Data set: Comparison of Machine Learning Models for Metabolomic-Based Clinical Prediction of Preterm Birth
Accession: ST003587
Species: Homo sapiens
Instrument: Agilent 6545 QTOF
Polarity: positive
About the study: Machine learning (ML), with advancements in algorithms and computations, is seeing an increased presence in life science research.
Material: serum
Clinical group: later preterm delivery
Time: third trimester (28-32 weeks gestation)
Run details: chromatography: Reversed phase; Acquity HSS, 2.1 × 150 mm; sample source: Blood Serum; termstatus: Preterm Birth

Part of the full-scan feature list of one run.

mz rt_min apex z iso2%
287.197 10.29 5.5e2 - -
539.368 10.29 1.1e3 - -
825.553 10.30 1.8e3 1 -
204.138 10.30 9.5e2 - -
421.793 10.30 1.8e3 2 -
243.136 10.30 4.7e2 - -
677.953 10.30 4.3e2 - -
293.208 10.30 4.2e2 - -
680.932 10.31 4.9e2 - -
424.773 10.32 2.1e3 2 -
538.867 10.32 1.9e3 1 -
413.280 10.32 5.7e2 - -
530.353 10.32 5.5e2 - -
427.244 10.33 8.9e2 - -
297.240 10.34 4.3e2 - -
502.289 10.34 1.0e3 1 -
259.631 10.34 6.2e2 - -
198.602 10.35 9.8e2 - -
157.575 10.35 9.2e2 - -
655.940 10.36 5.7e2 2 -
438.297 10.36 1.0e3 - -
291.161 10.36 8.5e2 - -
658.417 10.37 1.1e3 2 -
542.347 10.37 8.8e2 - -
416.164 10.37 7.3e2 - -
203.580 10.37 6.1e2 - -
460.278 10.37 4.4e2 - -
393.157 10.37 1.4e3 1 -
347.182 10.37 1.1e3 - -
333.165 10.37 6.8e2 - -
639.385 10.37 5.1e2 - -
225.092 10.37 4.6e2 - -
253.143 10.37 4.6e2 - -
399.174 10.38 2.3e3 1 -
333.145 10.38 1.8e3 1 -
328.179 10.38 1.1e3 2 -
795.542 10.38 1.1e3 - -
221.117 10.38 6.5e2 - -
586.451 10.38 6.0e2 - -
311.163 10.38 4.2e2 - -
224.093 10.39 9.6e2 2 -
354.263 10.39 7.4e2 - -
319.187 10.39 5.7e2 - -
249.184 10.39 2.0e3 - -
409.266 10.40 8.9e2 2 -
548.378 10.40 1.1e3 - -
513.340 10.40 5.2e2 - -
533.364 10.40 4.7e2 - -
531.351 10.41 1.4e3 1 -
285.153 10.41 1.0e3 - -
776.571 10.41 5.9e2 - -
365.135 10.41 7.3e2 - -
508.338 10.41 6.3e2 2 -
516.854 10.42 2.2e3 2 -
489.339 10.42 8.2e2 - -
402.259 10.42 2.9e3 2 -
636.906 10.42 1.0e3 - -
781.527 10.43 2.7e3 1 -
247.227 10.43 4.8e2 - -
519.833 10.44 2.4e3 2 -
445.313 10.44 1.9e3 1 -
341.208 10.44 1.2e3 - -
633.926 10.44 8.5e2 2 -
636.405 10.44 1.5e3 - -
291.252 10.44 5.1e2 - -
517.857 10.44 4.7e2 - -
308.279 10.45 4.4e2 - -
312.361 10.45 5.9e2 - -
289.641 10.46 7.5e2 2 -
533.149 10.46 5.0e2 - -
104.107 10.47 7.4e2 - -
399.780 10.47 6.4e2 - -
352.305 10.47 5.1e2 - -
637.408 10.47 4.6e2 - -
504.349 10.49 7.1e2 - -
140.952 10.49 4.6e2 - -
476.320 10.50 1.5e3 1 -
221.117 10.50 1.1e3 - -
459.294 10.50 1.1e3 1 -
315.135 10.50 8.5e2 - -
249.125 10.50 7.1e2 - -
294.206 10.50 1.5e3 1 -
615.395 10.51 5.9e2 - -
494.841 10.52 2.2e3 - -
611.914 10.52 9.7e2 - -
346.133 10.52 7.2e2 - -
348.130 10.53 4.7e2 - -
614.392 10.53 1.9e3 2 -
495.342 10.54 1.2e3 2 -
547.380 10.55 1.9e3 - -
498.322 10.55 8.2e2 - -
335.182 10.55 5.0e2 - -
612.415 10.55 7.1e2 - -
486.327 10.56 5.3e2 2 -
732.545 10.56 6.5e2 - -
298.346 10.56 4.7e2 - -
380.245 10.57 8.1e2 - -
397.197 10.58 4.4e2 - -
495.306 10.60 4.6e2 3 -
70.991 10.61 9.1e2 - -
